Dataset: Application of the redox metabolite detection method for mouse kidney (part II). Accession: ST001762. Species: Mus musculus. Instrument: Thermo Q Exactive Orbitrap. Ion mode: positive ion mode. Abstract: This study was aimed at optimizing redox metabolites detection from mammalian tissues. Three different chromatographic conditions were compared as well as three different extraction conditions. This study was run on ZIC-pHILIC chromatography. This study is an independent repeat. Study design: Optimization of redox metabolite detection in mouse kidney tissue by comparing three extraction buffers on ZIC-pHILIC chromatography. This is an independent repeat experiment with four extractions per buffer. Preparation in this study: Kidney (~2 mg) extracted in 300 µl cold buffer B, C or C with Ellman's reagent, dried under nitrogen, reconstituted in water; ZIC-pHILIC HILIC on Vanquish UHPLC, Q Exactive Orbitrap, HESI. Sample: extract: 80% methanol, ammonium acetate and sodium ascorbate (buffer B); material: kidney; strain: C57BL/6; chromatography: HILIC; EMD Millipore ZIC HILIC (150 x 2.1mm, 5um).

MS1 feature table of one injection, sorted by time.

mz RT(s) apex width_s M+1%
227.034 583 2.2e5 16 -
475.082 583 2.2e5 10 -
409.154 583 2.2e5 15 -
690.138 583 1.9e5 9 -
260.124 583 1.7e5 12 -
329.148 585 6.8e5 16 -
646.174 585 5.1e5 9 -
311.160 585 4.2e5 16 -
130.061 585 3.8e5 16 -
401.063 585 2.4e5 9 -
157.133 585 2.3e5 105 -
279.101 585 2.3e5 9 -
353.120 585 1.7e5 25 -
148.043 585 1.5e5 12 -
73.040 585 1.3e5 12 -
158.045 585 1.1e5 12 -
113.107 586 7.6e5 87 -
101.035 586 6.1e5 19 -
222.029 586 5.8e5 9 -
423.074 586 5.5e5 12 -
184.058 586 5.2e5 18 -
285.119 586 5.1e5 15 -
156.042 586 4.9e5 13 -
184.049 586 4.6e5 13 -
346.197 586 4.3e5 18 -
116.107 586 4.0e5 29 -
353.108 586 3.1e5 15 -
407.115 586 2.9e5 12 -
861.228 586 2.6e5 9 -
775.133 586 2.4e5 10 -
207.058 586 1.7e5 20 -
306.129 586 1.6e5 23 -
184.415 586 1.4e5 13 -
367.186 586 1.3e5 12 -
184.006 588 9.9e5 9 -
119.058 588 9.5e5 21 -
340.028 588 4.1e5 12 -
86.096 588 4.0e5 13 -
704.578 588 3.2e5 56 -
636.167 588 2.8e5 7 -
217.060 588 2.5e5 12 -
249.108 588 2.4e5 19 -
405.146 588 2.4e5 6 -
214.082 588 2.1e5 19 -
582.060 588 2.1e5 13 -
118.027 588 2.0e5 13 -
171.138 588 1.9e5 37 -
71.073 588 1.9e5 10 -
443.093 588 1.9e5 10 -
309.137 588 1.8e5 15 -
118.096 588 1.6e5 13 -
537.166 588 1.6e5 101 -
232.986 588 1.5e5 17 -
159.149 588 1.1e5 15 -
184.087 589 9.1e5 9 -
395.161 589 5.1e5 18 -
441.176 589 4.5e5 10 -
184.041 589 4.3e5 10 -
582.210 589 3.5e5 6 -
118.095 589 1.9e5 19 -
183.734 589 1.5e5 15 -
351.041 591 2.3e5 9 -
248.053 591 1.5e5 14 -
91.769 591 1.1e5 13 -
531.136 592 7.1e5 16 -
230.991 592 5.5e5 15 -
442.206 592 5.0e5 7 -
822.558 592 3.4e5 13 -
264.054 592 3.0e5 20 -
139.055 592 2.3e5 13 -
116.071 592 2.2e5 31 -
80.973 592 1.8e5 12 -
431.142 592 1.7e5 9 -
271.103 594 9.8e5 17 -
412.113 594 4.6e5 16 -
417.186 594 4.1e5 19 -
144.065 594 3.9e5 18 -
410.058 594 3.6e5 9 -
250.093 594 3.3e5 16 -
187.001 594 2.7e5 18 -
100.112 594 2.7e5 68 -
115.123 594 2.0e5 42 -
388.076 594 1.5e5 10 -
184.139 595 1.1e6 13 -
264.047 595 5.3e5 20 -
252.107 595 3.5e5 16 -
80.973 595 1.8e5 6 -
113.071 595 1.4e5 12 -
298.096 597 7.5e5 22 -
184.006 597 7.1e5 8 -
499.240 597 6.4e5 15 -
356.087 597 6.4e5 12 -
611.102 597 6.0e5 12 -
263.049 597 4.9e5 16 -
345.105 597 4.8e5 12 -
416.053 597 2.8e5 10 -
643.092 597 2.6e5 11 -
364.073 597 2.6e5 10 -
399.235 597 2.6e5 18 -
296.160 597 2.3e5 17 -
342.141 597 1.7e5 9 -
215.114 597 1.2e5 9 -
345.034 598 7.8e5 10 -
218.150 598 7.0e5 15 -
190.047 598 7.0e5 12 -
192.032 598 4.7e5 19 -
130.159 598 4.3e5 161 -
367.016 598 4.1e5 8 -
250.998 598 3.8e5 12 -
275.160 598 3.6e5 18 -
622.033 598 3.6e5 11 -
329.181 598 2.0e5 23 -
253.008 598 1.9e5 9 -
155.010 598 1.9e5 14 -
164.074 598 1.7e5 11 -
251.994 598 1.6e5 7 -
498.117 598 1.6e5 7 -
792.590 598 1.5e5 13 -
150.112 598 1.2e5 8 -
210.196 600 6.5e5 132 -
328.125 600 4.8e5 14 -
302.063 600 3.2e5 23 -
468.017 600 2.0e5 12 -
315.129 600 1.8e5 9 -
321.165 600 1.8e5 11 -
306.129 600 1.5e5 9 -
314.096 600 1.3e5 7 -
149.117 600 1.1e5 15 -
519.038 600 1.0e5 8 -
450.019 602 9.2e5 15 -
136.062 602 8.8e5 49 -
497.116 602 6.7e5 13 42
218.078 602 4.7e5 9 -
482.198 602 4.1e5 14 -
336.140 602 3.7e5 12 -
302.182 602 3.2e5 18 -
279.159 602 2.3e5 62 -
855.065 602 2.1e5 9 -
497.057 602 1.9e5 10 -
358.135 602 1.5e5 9 -
216.985 602 1.4e5 9 -
328.011 602 1.3e5 56 -
491.032 602 1.2e5 8 -
458.080 602 1.2e5 9 -
140.126 602 1.1e5 78 -
186.149 602 1.1e5 61 -
339.070 604 6.5e5 14 -
360.150 604 4.9e5 21 -
310.113 604 4.5e5 15 -
483.150 604 2.9e5 12 -
238.092 604 2.5e5 12 -
284.052 604 2.5e5 17 -
145.061 604 1.6e5 14 -
307.149 604 1.6e5 14 -
243.108 604 1.4e5 10 -
353.170 604 1.4e5 10 -
297.034 604 1.4e5 9 -
752.072 604 1.4e5 9 -
413.041 604 1.2e5 11 -
506.014 604 1.2e5 10 -
318.202 604 1.1e5 14 -
320.110 604 1.1e5 9 -
368.425 604 1.0e5 51 -
342.166 604 9.4e4 11 -
246.156 606 3.7e5 28 -
337.079 606 3.5e5 14 -
347.025 606 3.5e5 15 -
405.009 606 3.1e5 13 -
457.169 606 2.5e5 13 -
97.028 606 2.5e5 25 -
164.055 606 2.3e5 19 -
516.426 606 2.3e5 82 -
246.145 606 1.7e5 11 -
350.156 606 1.6e5 9 -
308.127 606 1.5e5 15 -
388.181 606 1.3e5 32 -
213.015 606 1.3e5 11 -
373.172 606 1.3e5 13 -
342.070 606 1.1e5 9 -
336.087 606 1.1e5 13 -
240.096 606 7.2e4 13 -
348.213 608 9.4e5 15 14
281.149 608 9.0e5 15 14
630.071 608 8.5e5 15 24
202.107 608 6.8e5 15 -
345.142 608 5.5e5 13 -
337.040 608 5.0e5 13 -
322.066 608 4.4e5 13 -
138.055 608 3.8e5 17 -
216.098 608 2.6e5 13 -
625.115 608 2.6e5 13 -
422.036 608 2.1e5 15 -
273.156 608 1.6e5 15 -
139.018 608 1.4e5 47 -
342.213 608 1.3e5 17 -
464.373 608 1.3e5 41 -
257.153 608 1.1e5 20 -
142.050 608 1.0e5 11 -
293.134 608 9.3e4 11 -
325.142 608 9.0e4 11 -
379.074 608 8.1e4 9 -
760.584 608 7.4e4 9 -
288.155 610 8.5e5 13 14
511.097 610 6.1e5 15 21
420.163 610 4.9e5 30 -
112.050 610 4.4e5 13 -
615.155 610 2.4e5 15 -
332.138 610 1.8e5 15 -
264.039 610 1.7e5 13 -
319.161 610 1.4e5 13 -
188.055 610 1.3e5 13 -
277.116 610 1.2e5 9 -
347.192 610 1.2e5 11 -
242.078 610 1.1e5 13 -
322.124 610 1.1e5 11 -
148.080 610 8.5e4 11 -
356.192 610 8.2e4 9 -
428.176 613 4.0e5 15 -
298.101 613 3.0e5 13 -
330.202 613 2.9e5 15 -
284.196 613 2.8e5 79 -
360.061 613 2.5e5 11 -
324.059 613 2.3e5 15 -
333.202 613 2.3e5 13 -
652.053 613 2.1e5 15 -
171.005 613 1.7e5 13 -
227.063 613 1.6e5 13 -
274.176 613 1.5e5 13 -
361.208 613 1.4e5 15 -
248.124 613 1.3e5 17 -
288.119 613 1.3e5 30 -
314.074 613 1.2e5 9 -
320.145 613 1.2e5 20 -
646.040 613 9.5e4 11 -
593.088 613 9.2e4 11 -
131.053 613 8.4e4 17 -
399.250 613 8.3e4 37 -
351.176 613 7.8e4 15 -
114.066 613 7.6e4 11 -
357.122 615 1.0e6 17 17
191.066 615 7.8e5 15 -
282.118 615 3.7e5 17 -
260.053 615 2.7e5 13 -
357.081 615 2.7e5 13 -
271.128 615 2.2e5 15 -
276.155 615 2.1e5 15 -
320.034 615 2.1e5 15 -
385.146 615 1.6e5 11 -
281.116 615 1.4e5 15 -
263.160 615 1.3e5 24 -
305.145 615 1.2e5 9 -
172.072 615 1.1e5 15 -
276.166 615 1.1e5 11 -
436.342 615 1.0e5 53 -
323.145 615 9.8e4 28 -
72.081 615 9.7e4 35 -
205.118 615 9.3e4 11 -
128.953 615 9.3e4 11 -
151.096 615 8.8e4 43 -
333.166 615 8.6e4 9 -
303.166 617 5.8e5 15 -
450.158 617 5.0e5 11 21
664.172 617 4.2e5 13 26
371.229 617 3.7e5 13 -
277.046 617 1.7e5 11 -
213.048 617 1.6e5 17 -
280.092 617 1.3e5 25 -
157.080 617 1.2e5 22 -
304.100 617 1.0e5 9 -
89.107 617 9.9e4 17 -
302.098 617 9.4e4 9 -
150.112 617 9.3e4 61 -
143.107 617 6.9e4 24 -
175.082 619 7.9e5 20 -
231.097 619 7.5e5 15 9
146.165 619 6.9e5 15 -
451.240 619 5.6e5 11 20
182.165 619 5.5e5 123 -
365.105 619 3.6e5 24 -
318.129 619 3.4e5 22 -
300.166 619 3.2e5 15 -
267.133 619 2.8e5 13 -
527.159 619 2.6e5 22 -
217.191 619 2.4e5 17 -
375.224 619 2.1e5 15 -
332.156 619 1.7e5 13 -
303.112 619 1.7e5 13 -
301.150 619 1.6e5 15 -
369.213 619 1.6e5 11 -
241.118 619 1.5e5 11 -
295.150 619 1.5e5 20 -
234.077 619 1.5e5 22 -
170.012 619 1.3e5 15 -
407.269 619 1.3e5 71 -
332.193 619 1.3e5 13 -
367.121 619 1.3e5 11 -
439.142 619 1.3e5 11 -
532.121 619 1.2e5 15 -
330.073 619 1.2e5 15 -
239.149 619 1.2e5 13 -
326.171 619 1.1e5 17 -
568.185 619 1.0e5 17 -
248.160 619 1.0e5 11 -
317.145 619 1.0e5 26 -
376.171 619 1.0e5 11 -
165.088 619 9.2e4 11 -
309.180 619 9.2e4 15 -
314.171 619 9.1e4 24 -
263.106 619 7.7e4 26 -
304.150 619 6.5e4 22 -
183.149 619 6.3e4 9 -
263.013 621 1.0e6 13 -
126.103 621 9.6e5 22 -
393.018 621 4.0e5 11 -
719.083 621 3.9e5 11 -
206.113 621 3.4e5 17 -
324.191 621 2.9e5 13 -
358.208 621 2.7e5 22 -
290.084 621 2.6e5 9 -
278.987 621 2.5e5 11 -
275.171 621 2.2e5 11 -
387.010 621 2.0e5 11 -
528.213 621 1.6e5 11 -
288.191 621 1.4e5 11 -
289.175 621 1.3e5 15 -
296.160 621 1.2e5 13 -
445.196 621 1.0e5 13 -
144.138 621 9.8e4 50 -
336.155 621 7.9e4 11 -
253.118 621 7.5e4 9 -
251.000 621 7.5e4 30 -
241.154 621 7.0e4 11 -
697.102 623 7.7e5 11 23
337.160 623 5.5e5 13 -
589.078 623 3.5e5 11 -
287.135 623 2.7e5 15 -
233.042 623 2.7e5 15 -
332.145 623 2.4e5 15 -
231.026 623 2.0e5 20 -
271.140 623 2.0e5 17 -
257.124 623 1.9e5 11 -
253.008 623 1.5e5 20 -
274.103 623 1.2e5 15 -
245.037 623 1.1e5 11 -
302.171 623 9.4e4 17 -
233.067 623 8.7e4 13 -
310.176 623 8.2e4 9 -
296.951 623 7.6e4 11 -
234.120 623 6.7e4 9 -
314.134 623 6.3e4 9 -
321.129 626 8.1e5 15 14
309.165 626 3.7e5 13 -
427.032 626 2.8e5 13 -
298.176 626 2.6e5 13 -
437.203 626 2.6e5 9 -
352.114 626 2.4e5 13 -
180.087 626 1.8e5 20 -
286.095 626 1.5e5 22 -
427.219 626 1.4e5 13 -
319.186 626 1.4e5 15 -
172.116 626 1.3e5 74 -
235.105 626 1.3e5 24 -
388.124 626 1.1e5 13 -
472.090 626 9.5e4 9 -
113.060 626 7.4e4 11 -
340.267 626 7.3e4 17 -
394.112 628 8.3e5 13 11
512.056 628 5.4e5 11 -
256.094 628 5.0e5 39 -
248.087 628 3.3e5 26 -
631.093 628 3.3e5 9 -
97.028 628 2.8e5 17 -
292.114 628 2.3e5 15 -
382.050 628 1.9e5 11 -
372.213 628 1.2e5 13 -
414.161 628 1.1e5 11 -
284.160 628 1.1e5 15 -
230.042 628 1.1e5 15 -
102.066 628 9.4e4 26 -
217.082 628 8.4e4 15 -
374.062 628 8.3e4 11 -
517.429 628 8.3e4 35 -
295.165 628 7.7e4 13 -
148.080 628 7.0e4 24 -
298.097 628 6.4e4 9 -
349.135 630 8.5e5 15 14
278.098 630 6.5e5 13 -
221.077 630 4.3e5 13 -
220.003 630 3.1e5 19 -
748.299 630 2.3e5 17 28
362.156 630 2.2e5 17 -
544.458 630 1.6e5 53 -
353.207 630 1.6e5 15 -
142.020 630 1.3e5 9 -
343.012 630 1.1e5 15 -
272.089 630 1.1e5 9 -
398.155 630 1.0e5 9 -
610.184 630 9.0e4 37 -
321.952 630 8.4e4 17 -
252.159 630 7.6e4 28 -
